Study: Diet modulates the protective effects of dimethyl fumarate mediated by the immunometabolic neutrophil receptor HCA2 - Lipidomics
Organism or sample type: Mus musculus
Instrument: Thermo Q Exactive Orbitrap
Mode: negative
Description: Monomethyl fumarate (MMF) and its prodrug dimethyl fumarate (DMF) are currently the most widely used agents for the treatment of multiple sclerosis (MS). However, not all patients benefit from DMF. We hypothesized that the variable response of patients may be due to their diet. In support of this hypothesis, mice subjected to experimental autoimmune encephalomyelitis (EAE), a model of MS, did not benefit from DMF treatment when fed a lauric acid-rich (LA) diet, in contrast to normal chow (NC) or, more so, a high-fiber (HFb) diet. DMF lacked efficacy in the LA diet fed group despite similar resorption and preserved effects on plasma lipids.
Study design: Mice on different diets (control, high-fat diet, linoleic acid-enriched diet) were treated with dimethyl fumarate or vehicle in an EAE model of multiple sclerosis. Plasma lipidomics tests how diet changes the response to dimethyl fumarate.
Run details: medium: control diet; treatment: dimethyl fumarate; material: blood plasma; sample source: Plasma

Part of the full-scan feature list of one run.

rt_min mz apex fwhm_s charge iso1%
7.21 1167.700 6.3e5 11 - -
7.21 794.498 2.0e5 13 1 41
7.21 844.512 1.9e5 11 1 56
7.21 1169.705 1.5e5 8 - -
7.21 748.514 1.1e5 18 - -
7.21 1303.672 1.0e5 8 1 66
7.21 1236.689 1.0e5 8 - -
7.21 1540.814 6.5e4 8 - -
7.21 678.471 5.7e4 12 - -
7.21 1544.818 4.7e4 8 - -
7.23 1151.706 4.8e5 12 1 59
7.23 1472.826 3.1e5 10 1 96
7.23 1127.706 2.0e5 10 1 50
7.23 1542.813 1.6e5 10 - -
7.23 645.509 1.1e5 8 1 50
7.23 1287.678 6.6e4 8 - -
7.23 1129.515 6.3e4 11 - -
7.23 1610.800 5.3e4 10 - -
7.23 782.495 4.9e4 8 - -
7.23 763.561 4.9e4 10 - -
7.23 1464.789 4.4e4 8 - -
7.27 736.493 2.7e5 10 1 41
7.27 1081.700 1.9e5 10 1 60
7.27 1287.743 1.3e5 12 1 79
7.27 1219.692 1.0e5 10 1 70
7.27 869.520 9.1e4 10 1 56
7.27 1002.496 8.9e4 16 - -
7.27 344.998 4.7e4 23 - -
7.27 804.479 4.6e4 8 - -
7.27 557.458 4.3e4 52 - -
7.30 866.518 1.3e5 16 1 55
7.30 812.546 1.3e5 12 - -
7.30 873.671 1.2e5 15 1 62
7.30 819.514 1.2e5 19 - -
7.30 1396.794 1.1e5 16 1 80
7.30 630.477 1.1e5 12 1 33
7.30 934.506 1.1e5 14 1 51
7.30 588.898 7.8e4 23 - -
7.30 1070.485 6.5e4 16 1 67
7.30 724.873 4.0e4 21 - -
7.30 316.947 3.8e4 42 - -
7.34 760.492 3.9e5 12 1 48
7.34 791.532 1.0e5 10 1 40
7.34 1138.471 7.4e4 8 - -
7.34 828.480 5.7e4 14 1 63
7.37 810.506 1.4e5 10 1 79
7.37 1350.473 1.2e5 14 1 58
7.37 891.552 1.0e5 11 - -
7.37 1088.476 8.7e4 15 - -
7.37 1156.464 8.3e4 12 - -
7.37 1418.459 7.9e4 11 - -
7.37 1292.438 6.9e4 10 - -
7.37 845.528 6.5e4 15 1 67
7.37 1224.449 6.5e4 17 1 61
7.37 986.576 6.4e4 9 - -
7.37 1163.499 5.9e4 14 - -
7.37 1027.525 5.7e4 12 - -
7.37 1136.481 5.5e4 12 - -
7.37 687.558 5.5e4 18 - -
7.37 896.467 5.0e4 8 - -
7.37 1916.041 4.8e4 9 - -
7.37 1241.545 4.6e4 11 - -
7.37 886.543 4.5e4 15 - -
7.37 847.655 4.3e4 15 1 69
7.37 1094.494 4.0e4 12 - -
7.37 688.562 4.0e4 16 - -
7.37 1231.484 4.0e4 12 - -
7.37 1294.443 3.4e4 14 - -
7.37 1711.086 3.4e4 12 - -
7.40 592.435 6.8e5 15 1 37
7.40 1078.523 5.8e5 12 1 62
7.40 1028.507 4.6e5 15 1 56
7.40 1146.510 4.5e5 14 1 51
7.40 818.555 3.5e5 14 1 63
7.40 1214.498 3.1e5 12 1 57
7.40 1096.494 2.8e5 15 1 54
7.40 1282.484 2.6e5 11 1 52
7.40 864.532 1.4e5 11 1 55
7.40 1722.094 1.2e5 8 1 104
7.40 778.514 1.2e5 10 - -
7.40 720.444 1.2e5 15 1 44
7.40 1858.069 1.2e5 10 1 61
7.40 918.588 1.2e5 14 1 66
7.40 1790.080 1.2e5 8 1 85
7.40 932.520 1.0e5 12 1 70
7.40 868.571 1.0e5 15 1 45
7.40 1654.106 9.9e4 10 1 118
7.40 1068.494 9.9e4 14 1 90
7.40 1095.510 9.8e4 10 - -
7.40 888.576 9.8e4 12 1 66
7.40 1300.458 9.7e4 15 1 68
7.40 1160.526 8.1e4 10 - -
7.40 1054.564 8.0e4 12 1 64
7.40 1122.550 7.9e4 9 1 61
7.40 1092.539 7.8e4 11 - -
7.40 1190.537 7.8e4 11 1 69
7.40 1000.506 7.5e4 15 1 82
7.40 1841.097 7.3e4 11 - -
7.40 1704.123 7.2e4 9 - -
7.40 856.419 7.1e4 12 - -
7.40 1773.109 7.0e4 10 - -
7.40 956.564 6.6e4 12 - -
7.40 788.431 6.5e4 15 - -
7.40 924.407 6.1e4 11 - -
7.40 959.535 6.0e4 12 - -
7.40 1258.524 6.0e4 12 1 105
7.40 1204.466 5.7e4 15 1 58
7.40 1486.444 5.7e4 10 - -
7.40 1158.472 5.2e4 15 - -
7.40 1110.510 4.9e4 8 - -
7.40 1178.498 4.9e4 13 - -
7.40 1272.454 4.8e4 15 - -
7.40 954.532 4.8e4 10 - -
7.40 1228.513 4.7e4 12 - -
7.40 992.394 4.7e4 9 - -
7.40 1296.499 4.0e4 12 - -
7.40 452.923 3.6e4 23 - -
7.44 960.519 6.3e5 15 1 48
7.44 1164.481 2.1e5 15 1 60
7.44 1232.468 1.6e5 15 1 56
7.44 608.265 1.5e5 8 - -
7.44 786.531 1.1e5 16 - -
7.44 1422.811 9.3e4 11 1 88
7.44 770.499 9.0e4 11 1 54
7.44 1808.054 6.2e4 9 - -
7.44 1090.480 5.7e4 10 - -
7.44 1436.434 5.0e4 8 - -
7.44 1038.462 5.0e4 13 - -
7.44 1299.471 4.2e4 12 - -
7.44 752.523 4.2e4 15 - -
7.44 769.502 3.6e4 13 - -
7.44 367.358 3.6e4 10 - -
7.48 771.566 3.8e5 15 1 48
7.48 842.517 3.7e5 13 1 49
7.48 1218.746 1.6e5 9 1 82
7.48 870.586 1.1e5 15 1 38
7.48 711.544 1.0e5 17 - -
7.48 1114.468 8.2e4 12 - -
7.48 855.502 6.2e4 17 - -
7.48 1042.525 5.3e4 11 - -
7.48 1222.448 5.1e4 9 - -
7.48 1368.444 4.9e4 8 - -
7.48 1045.495 4.3e4 9 - -
7.48 1242.423 4.0e4 11 - -
7.48 936.559 3.9e4 14 - -
7.48 1358.435 3.5e4 19 - -
7.51 1472.826 4.9e5 11 1 82
7.51 820.514 3.1e5 13 1 50
7.51 910.504 2.5e5 13 1 49
7.51 950.511 2.3e5 9 - -
7.51 901.543 2.1e5 21 1 56
7.51 978.491 2.1e5 13 1 42
7.51 1046.478 1.4e5 12 - -
7.51 1018.494 1.3e5 11 1 37
7.51 696.542 8.2e4 18 - -
7.51 1182.457 6.3e4 12 - -
7.51 656.885 4.5e4 23 - -
7.59 632.493 4.7e5 13 1 34
7.59 916.533 2.3e5 14 - -
7.59 1208.469 1.7e5 13 - -
7.59 984.519 1.5e5 12 - -
7.59 1052.509 1.3e5 13 - -
7.59 834.565 9.7e4 13 - -
7.59 1063.466 8.6e4 10 - -
7.59 1089.479 6.8e4 25 - -
7.59 975.529 5.3e4 21 - -
7.62 765.576 7.2e5 13 1 40
7.62 1072.493 5.0e5 16 1 58
7.62 907.535 3.2e5 13 1 59
7.62 1140.480 3.0e5 13 1 70
7.62 844.571 2.8e5 16 1 43
7.62 1339.733 2.2e5 10 1 61
7.62 705.555 2.0e5 13 1 39
7.62 1828.037 1.4e5 11 1 137
7.62 1276.454 1.1e5 10 - -
7.62 995.479 9.9e4 7 - -
7.62 833.564 9.2e4 10 - -
7.62 1897.023 9.0e4 14 - -
7.62 972.519 8.9e4 10 - -
7.62 1021.495 8.6e4 7 1 89
7.62 980.548 8.6e4 10 - -
7.62 994.479 8.2e4 10 - -
7.62 912.558 8.1e4 10 - -
7.62 1062.465 7.8e4 10 - -
7.62 1853.045 7.6e4 18 - -
7.62 853.674 7.4e4 10 - -
7.62 777.576 7.0e4 10 - -
7.62 1599.068 6.4e4 10 - -
7.67 786.508 5.4e5 14 1 60
7.67 1556.088 3.1e5 19 1 148
7.67 1624.076 2.6e5 16 1 126
7.67 1692.065 2.2e5 16 1 127
7.67 1489.093 1.9e5 10 1 94
7.67 1225.740 1.7e5 10 1 61
7.67 1760.055 1.5e5 14 1 155
7.67 1082.447 1.5e5 11 - -
7.67 904.530 1.4e5 13 - -
7.67 2015.022 1.3e5 11 - -
7.67 1014.462 1.0e5 13 - -
7.72 796.513 5.9e5 18 1 67
7.72 1122.510 5.7e5 12 1 53
7.72 1725.111 5.6e5 12 - -
7.72 1742.073 5.5e5 27 1 117
7.72 900.576 5.3e5 17 1 56
7.72 1793.096 5.1e5 12 - -
7.72 864.574 4.2e5 15 1 61
7.72 894.586 4.0e5 12 1 58
7.72 1810.067 3.8e5 14 1 117
7.72 1860.083 3.7e5 9 1 89
7.72 840.531 3.0e5 15 1 60
7.72 1190.496 2.9e5 14 1 68
7.72 996.491 2.3e5 18 - -
7.72 1064.477 2.1e5 14 - -
7.72 867.549 2.1e5 14 - -
7.72 1878.053 2.1e5 17 1 116
7.72 1928.071 2.0e5 11 - -
7.72 932.563 1.9e5 12 - -
7.72 807.503 1.8e5 17 1 62
7.72 1258.483 1.8e5 11 - -
7.72 1132.464 1.7e5 14 - -
7.72 2481.647 1.4e5 21 - -
7.72 1946.032 1.4e5 12 1 140
7.72 962.574 1.4e5 12 - -
7.72 935.536 1.3e5 16 - -
7.72 976.505 1.2e5 12 - -
7.72 1000.549 1.2e5 12 - -
7.72 1044.493 1.2e5 14 - -
7.72 1099.547 9.9e4 11 - -
7.72 1200.451 8.8e4 13 - -
7.72 998.492 8.7e4 11 - -
7.72 2753.568 6.6e4 12 - -
7.78 1630.104 4.3e5 15 1 93
7.78 1784.058 1.5e5 9 - -
7.78 2684.579 1.1e5 24 - -
7.83 960.519 6.2e5 12 1 47
7.83 862.561 5.9e5 21 1 63
7.83 1731.065 5.7e5 8 1 131
7.83 1613.060 5.6e5 11 1 112
7.83 1800.054 5.1e5 18 - -
7.83 1705.051 4.3e5 11 1 119
7.83 1129.469 4.2e5 8 - -
7.83 1868.041 3.4e5 18 - -
7.83 1681.048 3.4e5 14 1 77
7.83 1028.507 3.3e5 15 - -
7.83 1698.095 2.9e5 12 1 119
7.83 1580.085 2.4e5 10 1 87
7.83 1936.025 2.3e5 10 - -
7.83 1750.040 2.2e5 15 - -
7.83 1007.512 1.9e5 18 - -
7.83 1604.086 1.6e5 12 1 122
7.83 2622.571 1.1e5 24 - -
7.83 2605.581 9.2e4 11 - -
7.88 1637.061 6.4e5 8 - -
7.88 703.540 6.4e5 11 1 39
7.88 957.443 3.9e5 11 - -
7.88 771.519 3.8e5 11 1 60
7.88 2521.582 3.3e5 8 - -
7.88 2588.560 2.8e5 21 - -
7.88 2624.576 1.8e5 11 1 124
7.88 2497.589 1.8e5 11 1 117
7.88 939.522 1.6e5 17 - -
7.88 2512.607 1.5e5 11 1 104
7.88 1809.026 1.5e5 22 - -
7.88 2555.586 1.1e5 18 - -
7.88 2631.567 1.0e5 21 - -
7.88 2647.559 9.9e4 24 - -
7.88 1779.061 7.6e4 36 - -
7.92 1775.051 6.7e5 15 1 109
7.92 2420.626 3.4e5 11 1 142
7.92 1843.035 3.3e5 14 1 125
7.92 2556.596 3.1e5 15 1 119
7.92 602.482 2.4e5 11 - -
7.92 1911.022 2.3e5 18 1 121
7.92 2581.592 2.0e5 11 1 111
7.92 2546.582 1.9e5 11 1 85
7.92 2487.603 1.8e5 11 1 203
7.92 2613.571 1.4e5 15 1 140
7.92 759.566 1.1e5 11 - -
7.96 816.532 6.1e5 16 1 51
7.96 1812.083 5.4e5 18 1 91
7.96 361.163 4.1e5 44 1 22
7.96 712.493 3.6e5 12 1 45
7.96 1801.066 3.5e5 21 1 104
7.96 2515.633 3.3e5 12 - -
7.96 843.550 2.8e5 19 - -
7.96 1768.086 2.6e5 18 1 73
7.96 972.490 2.6e5 16 1 42
7.96 2446.638 2.6e5 12 - -
7.96 1109.695 2.2e5 12 - -
7.96 1063.691 2.2e5 12 - -
7.96 1040.481 2.1e5 22 1 59
7.96 2549.618 1.7e5 24 - -
7.96 1044.538 1.7e5 16 - -
7.96 976.550 1.6e5 19 - -
7.96 2573.573 1.6e5 11 - -
7.96 2662.597 1.4e5 24 - -
7.96 983.463 1.3e5 15 - -
7.96 2618.592 1.2e5 18 - -
7.96 1823.043 1.2e5 19 - -
7.96 790.506 1.1e5 18 - -
7.96 2575.597 1.0e5 13 - -
7.96 1836.074 1.0e5 42 - -
7.96 2692.552 9.6e4 21 1 139
7.96 2590.564 9.6e4 15 - -
7.96 2714.566 9.0e4 12 - -
7.96 2710.554 7.9e4 18 - -
8.02 1019.510 6.0e5 13 1 45
8.02 1650.093 4.4e5 16 1 83
8.02 1718.074 3.9e5 14 1 94
8.02 752.522 2.8e5 16 - -
8.02 1087.496 2.7e5 16 1 49
8.02 2593.615 2.5e5 13 - -
8.02 1880.068 2.4e5 31 - -
8.02 908.564 2.3e5 16 - -
8.02 1869.054 2.2e5 21 1 114
8.02 804.519 2.2e5 22 1 49
8.02 2432.641 2.0e5 18 - -
8.02 2523.600 2.0e5 18 1 120
8.02 2533.598 1.9e5 16 - -
8.02 405.189 1.9e5 41 - -
8.02 1948.057 1.6e5 21 1 67
8.02 1155.485 1.6e5 14 - -
8.02 2601.592 1.5e5 13 - -
8.02 2464.612 1.4e5 16 - -
8.02 1937.038 1.4e5 18 1 98
8.02 2568.599 1.1e5 21 - -
8.02 830.496 1.1e5 14 - -
8.02 2702.550 1.0e5 27 - -
8.02 2632.582 1.0e5 18 - -
8.02 2669.570 9.4e4 13 - -
8.02 1689.098 8.9e4 16 - -
8.02 1890.015 7.1e4 32 - -
8.02 1112.526 7.0e4 14 - -
8.07 1683.066 5.7e5 14 1 101
8.07 1098.510 5.1e5 22 1 59
8.07 1751.054 4.6e5 14 1 90
8.07 1819.038 2.9e5 10 1 85
8.07 1589.065 1.8e5 13 1 96
8.07 1887.024 1.7e5 31 1 133
8.07 880.532 1.4e5 14 - -
8.07 1786.070 1.4e5 37 1 125
8.07 1108.466 1.2e5 22 - -
8.07 938.575 1.1e5 16 - -
8.07 1006.561 1.1e5 22 - -
8.07 933.446 1.1e5 13 - -
8.07 1176.455 9.0e4 19 - -
8.07 1854.055 8.9e4 13 1 108
8.13 1037.481 5.3e5 13 1 52
8.13 736.493 2.8e5 13 - -
8.13 1166.498 2.7e5 24 1 59
8.13 1234.485 1.7e5 13 - -
8.13 1106.471 1.2e5 10 - -
8.13 926.592 1.1e5 19 - -
8.13 1012.553 1.1e5 13 - -
8.19 888.502 6.8e5 11 1 53
8.19 995.512 4.5e5 9 - -
8.19 956.488 3.1e5 11 - -
8.19 1063.498 3.0e5 9 - -
8.19 906.549 1.4e5 11 - -
8.19 959.462 1.2e5 13 - -
8.19 778.541 1.2e5 11 - -
8.19 808.512 1.0e5 11 - -
8.24 1004.508 3.0e5 18 - -
8.24 909.552 3.0e5 11 - -
8.24 784.551 1.8e5 11 - -
8.24 769.503 1.6e5 11 - -
8.28 483.797 4.3e5 11 - -
8.28 469.781 3.6e5 11 - -
8.28 860.581 3.4e5 14 - -
8.28 325.184 1.1e5 27 - -
8.32 988.543 4.4e5 26 - -
8.32 712.494 3.7e5 16 - -
8.32 1675.101 2.8e5 11 - -
8.32 810.566 2.4e5 26 - -
8.37 1606.103 5.5e5 11 1 65
8.37 770.512 5.3e5 13 1 42
8.37 1633.122 5.0e5 23 1 112
8.37 1803.057 4.9e5 16 - -
8.37 1594.103 3.5e5 13 1 116
8.37 921.560 3.4e5 24 - -
8.37 1871.040 2.8e5 23 - -
8.37 2507.659 1.8e5 18 - -
8.37 1544.089 1.7e5 16 1 67
8.42 602.482 5.6e5 11 - -
8.42 791.484 5.0e5 15 - -
8.42 2494.653 3.5e5 15 1 153
8.42 1620.119 3.4e5 11 - -
8.42 867.549 3.2e5 29 1 73
8.42 737.537 3.2e5 12 - -
8.42 932.565 3.0e5 21 1 62
8.42 1646.090 2.3e5 11 - -
8.42 1701.143 1.4e5 15 - -
8.42 1673.117 1.1e5 18 - -
8.46 850.670 6.5e5 15 - -
8.46 688.492 5.6e5 12 1 49
8.46 760.559 5.5e5 12 - -
8.46 1518.121 5.1e5 12 1 84
8.46 2323.674 3.8e5 12 1 126
8.46 791.587 3.3e5 15 1 62
8.46 2597.645 2.6e5 18 1 180
